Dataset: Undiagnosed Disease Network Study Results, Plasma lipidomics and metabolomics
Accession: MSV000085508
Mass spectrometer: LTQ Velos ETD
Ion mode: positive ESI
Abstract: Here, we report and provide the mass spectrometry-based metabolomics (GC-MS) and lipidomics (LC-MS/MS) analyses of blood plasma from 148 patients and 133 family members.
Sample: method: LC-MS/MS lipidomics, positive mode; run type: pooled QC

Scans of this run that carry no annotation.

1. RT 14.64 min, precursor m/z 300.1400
(283.185 100) (282.251 66) (259.170 17) (237.217 11) (184.085 9) (213.180 9) (124.050 8) (226.122 8) (180.994 7) (222.152 7)

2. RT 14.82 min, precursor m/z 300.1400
(282.278 100) (283.217 72) (240.056 49) (242.211 25) (164.977 16) (241.195 14) (192.168 13) (259.056 13) (167.975 11) (275.183 11)

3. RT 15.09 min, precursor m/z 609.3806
(591.450 100) (609.374 83) (419.099 56) (553.244 51) (475.339 47) (592.319 44) (590.590 38) (549.596 34) (550.902 27) (548.531 27)

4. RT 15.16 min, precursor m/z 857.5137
(282.971 100) (597.432 98) (575.451 43) (615.405 9)

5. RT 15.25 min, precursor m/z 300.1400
(283.198 100) (282.338 64) (272.064 26) (214.874 20) (189.153 11) (253.293 11) (241.044 9) (164.208 9) (169.055 9) (97.019 7)

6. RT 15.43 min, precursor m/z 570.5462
(272.261 100) (225.145 48) (254.268 22) (553.459 14) (328.281 13) (135.074 12) (496.480 11) (271.223 8) (149.061 6) (371.265 6)

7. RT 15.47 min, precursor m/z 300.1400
(300.138 100) (282.997 74) (282.023 32) (241.053 20) (210.955 11) (130.130 10) (223.102 9) (240.147 9) (239.280 9) (254.198 8)

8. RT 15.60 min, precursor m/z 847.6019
(788.694 100) (829.576 59) (789.586 55) (648.524 39) (762.537 37) (222.022 34) (659.653 30) (763.393 28) (746.371 27) (787.341 25)

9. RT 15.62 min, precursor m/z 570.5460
(272.255 100) (514.215 68) (225.186 40) (254.260 22) (328.359 16) (496.484 14) (135.023 10) (553.460 10) (513.270 7) (271.285 7)

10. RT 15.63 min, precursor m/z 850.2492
(184.073 100) (355.069 31) (285.010 14) (281.050 10) (225.049 9) (283.021 8) (223.065 8) (644.942 7) (281.157 6) (411.988 6)

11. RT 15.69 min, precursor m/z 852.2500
(282.992 100) (592.543 58) (570.548 52) (817.083 52) (355.075 21) (357.122 18) (610.506 14) (356.100 10) (816.124 9) (505.058 9)

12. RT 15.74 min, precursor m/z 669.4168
(499.240 100) (555.301 79) (443.163 35) (195.981 31) (331.209 31) (337.025 30) (132.823 29) (275.919 29) (550.054 28) (462.008 26)

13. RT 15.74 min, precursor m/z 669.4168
(669.414 100) (611.277 48) (660.425 23) (651.429 15) (539.276 13) (652.479 10) (548.233 8) (650.538 8) (608.304 8) (371.152 7)

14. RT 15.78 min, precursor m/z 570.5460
(570.554 100) (272.332 93) (225.186 41) (514.339 20) (254.284 19) (328.337 12) (496.605 12) (135.160 9) (149.024 6) (553.372 5)

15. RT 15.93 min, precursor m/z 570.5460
(272.245 100) (225.127 46) (254.196 20) (328.267 15) (496.418 15) (134.988 9) (149.029 6) (123.060 5) (120.958 5) (137.087 5)

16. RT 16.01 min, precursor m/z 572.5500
(273.264 100) (272.240 96) (225.137 52) (226.156 38) (497.493 22) (254.259 21) (255.276 21) (329.288 20) (274.281 15) (328.268 14)

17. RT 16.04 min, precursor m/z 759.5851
(741.522 100) (699.550 91) (742.403 88) (701.429 85) (280.952 67) (700.348 47) (697.463 44) (504.129 39) (430.032 33) (183.932 31)

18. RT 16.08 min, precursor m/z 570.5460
(272.219 100) (225.114 46) (254.198 19) (328.253 16) (496.463 12) (134.949 9) (271.184 8) (149.007 7) (121.003 6) (123.044 6)

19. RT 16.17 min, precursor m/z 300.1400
(283.281 100) (282.050 56) (254.167 25) (257.992 16) (236.154 14) (240.169 11) (241.047 10) (220.052 10) (96.964 7) (272.210 6)

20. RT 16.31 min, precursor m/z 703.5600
(184.008 100) (185.018 32) (685.600 15) (185.975 13) (684.559 3)

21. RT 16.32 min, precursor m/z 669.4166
(611.281 100) (651.502 23) (545.404 8) (555.015 7) (544.416 7) (609.468 7) (610.311 7) (652.444 6) (283.325 5) (595.430 4)

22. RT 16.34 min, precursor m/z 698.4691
(499.240 100) (555.302 67) (515.464 26) (611.364 22) (514.462 19) (639.447 10) (638.461 8) (443.167 7) (657.049 6) (232.931 6)

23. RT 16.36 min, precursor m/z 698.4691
(611.290 100) (639.344 19) (638.416 10) (680.514 5) (681.423 4)

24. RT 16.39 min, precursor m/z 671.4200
(612.342 100) (613.378 55) (653.489 46) (611.476 26) (652.717 17) (654.476 13) (625.592 8) (595.547 7) (586.106 7) (539.317 6)

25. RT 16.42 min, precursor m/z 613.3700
(501.246 100) (557.309 54) (500.243 48) (556.305 13) (613.371 10) (499.241 5) (445.183 5) (444.182 4)

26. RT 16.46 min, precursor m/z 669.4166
(611.236 100) (467.222 17) (609.567 15) (651.668 15) (545.424 9) (652.590 9) (391.316 9) (393.406 9) (484.488 8) (639.822 8)

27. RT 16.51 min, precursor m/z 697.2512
(514.459 100) (262.253 84) (638.453 31) (263.257 24) (250.251 17) (146.981 11) (517.485 9) (516.479 9) (597.130 7) (102.052 7)

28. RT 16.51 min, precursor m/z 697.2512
(638.413 100) (516.375 49) (517.409 38) (534.532 27) (679.388 19) (535.379 14) (680.460 12) (678.540 8) (637.415 8) (641.223 6)

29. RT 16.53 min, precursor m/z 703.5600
(183.983 100) (184.964 34) (685.511 19) (185.966 15)

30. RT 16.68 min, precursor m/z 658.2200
(237.079 100) (239.076 37) (238.080 26) (311.098 6) (163.061 4) (133.086 4)

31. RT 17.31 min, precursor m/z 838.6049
(780.486 100) (653.463 14) (778.500 8) (779.475 6) (802.524 5) (781.291 4) (820.591 4)

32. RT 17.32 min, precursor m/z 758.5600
(184.073 100) (185.077 25) (186.078 10) (125.000 4)

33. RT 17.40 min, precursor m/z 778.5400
(595.470 100) (719.462 63) (146.982 49) (778.536 37) (573.488 27)

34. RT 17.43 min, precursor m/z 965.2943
(828.515 100) (829.515 80) (802.612 40) (803.556 38) (880.558 31) (907.547 27) (879.501 27) (947.710 22) (946.663 8) (905.614 7)

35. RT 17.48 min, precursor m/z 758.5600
(183.980 100) (184.980 26) (186.010 9)

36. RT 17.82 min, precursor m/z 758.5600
(184.073 100) (185.077 25) (186.078 11) (125.000 4)

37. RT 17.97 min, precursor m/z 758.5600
(183.945 100) (184.960 26) (185.973 12)

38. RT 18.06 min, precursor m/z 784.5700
(184.005 100) (184.999 22) (185.998 5)

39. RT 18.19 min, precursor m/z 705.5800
(184.073 100) (185.077 27) (186.078 11)

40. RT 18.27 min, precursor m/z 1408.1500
(704.544 100) (703.562 97) (887.578 77) (886.587 59) (705.522 19) (888.532 18) (718.538 4) (717.516 3) (685.494 3)

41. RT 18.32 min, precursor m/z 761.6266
(743.696 100) (633.915 83) (703.543 78) (184.030 59) (732.324 53) (502.289 48) (610.215 44) (733.115 36) (637.497 34) (743.073 30)

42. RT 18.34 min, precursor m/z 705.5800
(184.073 100) (185.077 26) (186.078 10) (125.000 3)

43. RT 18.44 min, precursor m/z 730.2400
(681.073 100) (237.029 15) (184.030 13)

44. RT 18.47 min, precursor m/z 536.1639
(281.051 100) (299.062 64) (415.037 53) (149.045 47) (147.066 16) (341.018 16) (344.976 15) (221.084 14) (326.966 13) (359.029 11)

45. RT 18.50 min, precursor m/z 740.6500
(184.020 100) (185.040 26) (722.613 16) (710.781 14) (186.036 9)

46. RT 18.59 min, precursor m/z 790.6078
(732.529 100) (184.041 25) (731.500 19) (649.515 9) (661.787 5) (730.478 5) (773.628 3) (526.327 3)

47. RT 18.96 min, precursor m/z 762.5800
(184.073 100) (186.078 46) (185.077 43) (187.081 11) (125.000 4)

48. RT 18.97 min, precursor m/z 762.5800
(183.985 100) (184.991 58) (186.023 57) (186.991 13)

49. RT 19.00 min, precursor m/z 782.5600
(184.073 100) (146.982 12) (599.493 11) (598.489 11) (723.485 9) (782.562 9) (722.482 7) (576.506 3) (577.511 3)

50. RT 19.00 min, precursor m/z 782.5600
(723.413 100) (722.430 79) (184.020 35) (599.458 17) (598.456 16) (721.530 10) (597.549 4)

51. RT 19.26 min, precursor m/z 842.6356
(659.501 100) (184.073 58) (146.982 35) (637.519 21) (783.492 18) (607.745 4) (196.877 4) (713.892 4) (527.270 4) (183.008 4)

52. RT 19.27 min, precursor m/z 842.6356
(783.414 100) (784.518 38) (659.432 10) (184.087 3)

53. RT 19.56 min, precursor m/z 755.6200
(184.073 100) (185.077 25) (186.078 10) (755.619 5)

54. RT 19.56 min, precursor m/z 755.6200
(183.991 100) (185.034 29) (186.054 12)

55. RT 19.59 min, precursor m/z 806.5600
(623.501 100) (747.494 50) (146.982 49) (601.520 27) (806.567 27) (491.253 3) (184.073 3)

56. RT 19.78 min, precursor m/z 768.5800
(183.995 100) (627.469 29) (184.993 23) (709.425 16) (527.255 7) (185.977 7) (528.253 5) (626.555 5) (585.569 4)

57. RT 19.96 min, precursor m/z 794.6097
(735.344 100) (183.958 81) (611.409 21)

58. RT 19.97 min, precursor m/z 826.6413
(767.381 100) (768.608 51) (808.550 29) (462.360 26) (603.703 18) (764.641 16) (809.414 15) (819.595 11) (464.432 11) (794.568 10)

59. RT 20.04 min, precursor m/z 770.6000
(184.010 100) (185.007 27) (186.017 11)

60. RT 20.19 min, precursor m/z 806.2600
(757.102 100) (747.414 52) (237.061 12) (623.516 12) (238.069 5) (239.071 4) (755.501 4)

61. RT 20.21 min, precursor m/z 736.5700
(184.073 100) (185.077 25) (186.078 11)

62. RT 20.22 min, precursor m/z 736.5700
(184.019 100) (185.021 29) (186.015 10)

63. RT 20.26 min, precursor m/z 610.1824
(355.070 100) (221.084 35) (285.010 27) (281.051 24) (400.984 19) (149.045 18) (299.062 15) (266.999 15) (415.037 11) (239.095 10)

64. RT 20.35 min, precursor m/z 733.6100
(184.035 100) (185.037 27) (715.645 19) (186.001 13)

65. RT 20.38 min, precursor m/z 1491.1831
(943.542 100) (760.509 84) (731.524 56) (774.549 8) (745.517 4)

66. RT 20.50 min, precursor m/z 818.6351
(760.583 100) (184.051 20) (759.593 17)

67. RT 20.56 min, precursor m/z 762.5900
(183.997 100) (184.981 27) (186.023 12)

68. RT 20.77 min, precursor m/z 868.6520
(810.492 100) (809.444 20) (808.495 11) (783.525 5) (504.313 4)

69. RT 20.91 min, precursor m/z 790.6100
(184.073 100) (185.077 40) (186.078 39) (187.081 8) (125.000 4)

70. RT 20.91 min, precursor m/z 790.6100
(184.001 100) (186.038 42) (185.029 40) (187.025 9) (649.445 5)

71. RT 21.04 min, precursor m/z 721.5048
(183.997 100) (710.128 67) (596.539 59) (704.781 57) (580.479 46) (304.668 35) (591.541 26) (703.509 24) (281.272 14) (579.514 14)

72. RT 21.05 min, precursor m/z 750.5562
(146.982 100) (626.521 36) (604.538 30) (184.074 19) (387.291 13) (551.326 10) (185.076 7) (625.526 6) (607.387 5) (361.273 5)

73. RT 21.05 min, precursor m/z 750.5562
(626.489 100) (625.511 95) (364.180 11) (663.392 10) (390.215 10) (392.341 5) (387.263 4) (604.453 4) (184.037 4) (732.374 3)

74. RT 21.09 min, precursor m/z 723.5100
(599.521 100) (664.476 76) (663.494 34) (705.403 30) (598.495 19) (706.458 10) (625.568 9) (577.500 7) (576.472 6) (607.302 5)

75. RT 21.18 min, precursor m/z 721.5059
(183.971 100) (184.982 36) (186.116 12) (597.419 7) (703.569 5) (480.291 4) (661.428 4) (596.512 3) (479.331 3)

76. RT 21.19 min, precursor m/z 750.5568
(184.073 100) (185.077 22) (146.982 14) (186.078 9) (626.520 8) (604.540 6) (361.273 5) (603.530 4)

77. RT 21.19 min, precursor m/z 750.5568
(626.547 100) (390.221 66) (184.008 50) (707.450 31) (625.522 24) (663.415 22) (609.365 17) (364.228 17) (361.347 16) (732.494 15)

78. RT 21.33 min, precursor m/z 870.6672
(184.073 100) (125.000 7) (245.175 6) (108.992 6) (471.516 5) (869.073 5) (564.988 5) (256.303 5) (735.523 5) (333.756 5)

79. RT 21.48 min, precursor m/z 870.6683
(184.073 100) (146.981 20) (824.617 14) (595.969 9) (615.031 9) (658.055 9) (764.232 9) (488.317 9) (293.711 9) (272.155 8)

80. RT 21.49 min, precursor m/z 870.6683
(812.545 100) (811.469 87) (852.649 16) (810.512 10) (851.604 9) (528.378 8) (490.286 8) (853.685 7) (488.261 6) (834.587 5)

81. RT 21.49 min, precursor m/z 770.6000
(710.452 100) (183.985 89) (711.427 49) (709.484 11) (629.436 10) (504.224 7) (564.517 3)

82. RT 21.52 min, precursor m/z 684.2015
(341.018 100) (359.029 67) (355.070 64) (221.084 46) (429.088 41) (149.045 28) (225.043 25) (281.051 18) (400.984 16) (285.010 15)

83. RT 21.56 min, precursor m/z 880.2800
(237.079 100) (238.080 25) (239.076 21) (163.061 6) (311.098 5) (223.064 5)

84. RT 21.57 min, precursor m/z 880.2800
(831.150 100) (830.357 13) (237.037 13) (238.029 4) (239.106 4) (609.107 3)

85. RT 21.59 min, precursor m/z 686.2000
(343.015 100) (341.017 89) (357.067 77) (361.026 71) (359.029 69) (221.084 68) (355.070 61) (149.045 58) (431.087 56) (342.018 47)

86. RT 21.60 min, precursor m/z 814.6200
(183.971 100) (184.960 23) (796.636 6) (186.052 4)

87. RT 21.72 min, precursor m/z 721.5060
(184.073 100) (185.077 10)

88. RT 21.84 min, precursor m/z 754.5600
(393.294 100) (392.304 69) (394.280 57) (362.280 27) (736.548 26) (363.265 16) (361.275 14) (613.531 5)

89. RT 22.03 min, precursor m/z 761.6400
(183.997 100) (184.986 27) (743.539 18) (186.005 11)

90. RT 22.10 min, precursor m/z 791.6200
(184.073 100) (185.077 32) (186.078 20) (125.000 4)

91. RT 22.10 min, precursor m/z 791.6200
(183.960 100) (184.981 34) (185.977 20) (761.969 8)

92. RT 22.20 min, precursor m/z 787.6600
(184.000 100) (769.726 22) (184.986 20) (185.992 8)

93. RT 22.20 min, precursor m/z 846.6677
(184.073 100) (787.555 30) (146.982 28) (663.562 16) (641.589 13) (171.215 6) (327.312 5) (664.526 4) (351.890 4) (139.954 4)

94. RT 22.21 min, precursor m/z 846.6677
(787.492 100) (788.522 57) (816.276 13) (807.576 12) (640.308 10) (786.601 8) (641.456 6) (183.950 5) (828.760 5) (663.566 4)

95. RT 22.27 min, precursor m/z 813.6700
(184.009 100) (185.001 26) (795.703 24) (186.019 8) (794.486 5)

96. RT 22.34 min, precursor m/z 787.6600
(184.056 100) (185.078 24) (769.685 24) (186.049 10) (768.871 4)

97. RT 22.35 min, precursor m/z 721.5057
(425.311 100) (184.073 25) (416.306 25) (412.302 24) (425.813 21) (403.298 9) (403.800 5) (580.540 5) (240.030 4) (129.032 4)

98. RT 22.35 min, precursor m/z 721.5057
(425.377 100) (580.481 14) (412.366 13) (703.609 10) (661.517 8) (337.285 6) (403.363 5) (704.583 4) (598.441 4) (597.573 4)

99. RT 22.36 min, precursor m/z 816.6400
(184.011 100) (184.996 28) (816.643 11) (186.041 11) (798.668 7) (799.642 3) (757.602 3)

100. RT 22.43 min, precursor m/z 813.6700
(183.960 100) (185.024 25) (795.558 22) (186.033 10) (796.594 5) (753.525 5) (794.615 3)

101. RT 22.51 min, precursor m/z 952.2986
(903.196 100) (902.576 26) (237.021 21) (681.069 10) (607.144 4)

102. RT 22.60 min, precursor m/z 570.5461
(272.196 100) (225.101 46) (299.161 39) (254.190 25) (328.230 18) (134.966 11) (271.259 9) (496.504 8) (148.991 7) (137.010 6)

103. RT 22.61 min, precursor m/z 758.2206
(281.051 100) (341.017 73) (299.061 69) (415.037 61) (149.045 60) (359.029 51) (221.084 51) (355.070 49) (225.043 27) (184.073 24)

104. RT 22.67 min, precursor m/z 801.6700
(183.985 100) (184.977 25) (783.586 22) (186.019 8) (782.603 5)

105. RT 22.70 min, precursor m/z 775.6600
(183.980 100) (184.946 28) (757.543 15) (185.958 9) (651.589 5) (650.587 3)

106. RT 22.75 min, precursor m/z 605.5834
(588.452 100) (570.453 99) (299.161 88) (346.226 75) (587.595 21) (569.584 8) (300.178 5) (264.179 4) (265.154 4) (345.362 4)

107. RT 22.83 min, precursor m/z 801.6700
(183.996 100) (184.984 22) (783.555 16) (782.581 10) (185.991 5)

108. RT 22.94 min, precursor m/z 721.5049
(703.518 100) (704.645 55) (661.498 55) (686.610 22) (685.504 19) (633.190 18) (597.500 18) (663.488 14) (660.683 13) (184.060 12)

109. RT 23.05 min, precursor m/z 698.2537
(221.084 100) (225.043 59) (149.045 48) (281.051 41) (295.103 31) (239.095 30) (299.061 27) (207.032 23) (147.066 15) (369.122 14)

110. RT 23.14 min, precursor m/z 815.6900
(184.031 100) (185.027 28) (797.656 27) (186.022 9)

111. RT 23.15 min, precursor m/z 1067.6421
(955.520 100) (899.457 86) (843.394 63) (1011.582 23) (787.332 12)

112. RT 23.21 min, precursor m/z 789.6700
(183.978 100) (184.976 23) (771.544 15) (770.570 8) (185.986 6)

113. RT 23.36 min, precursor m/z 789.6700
(184.030 100) (185.002 27) (771.605 22) (186.014 9)

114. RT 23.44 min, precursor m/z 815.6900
(184.002 100) (184.978 25) (797.589 25) (185.989 10)

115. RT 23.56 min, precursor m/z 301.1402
(240.143 100) (283.079 78) (284.336 20) (245.090 20) (175.222 19) (224.967 15) (241.108 15) (177.148 14) (223.996 11) (265.263 11)

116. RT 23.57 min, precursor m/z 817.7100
(184.013 100) (185.018 26) (799.749 18) (186.066 9) (757.525 3)

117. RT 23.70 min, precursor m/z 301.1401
(240.270 100) (283.217 39) (245.128 30) (284.149 28) (241.207 15) (255.170 12) (201.198 11) (123.135 9) (227.090 6) (137.143 6)

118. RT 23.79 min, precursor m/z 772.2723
(221.084 100) (225.043 56) (149.045 45) (281.051 40) (239.095 30) (299.062 26) (295.103 21) (207.032 20) (147.066 14) (355.070 10)
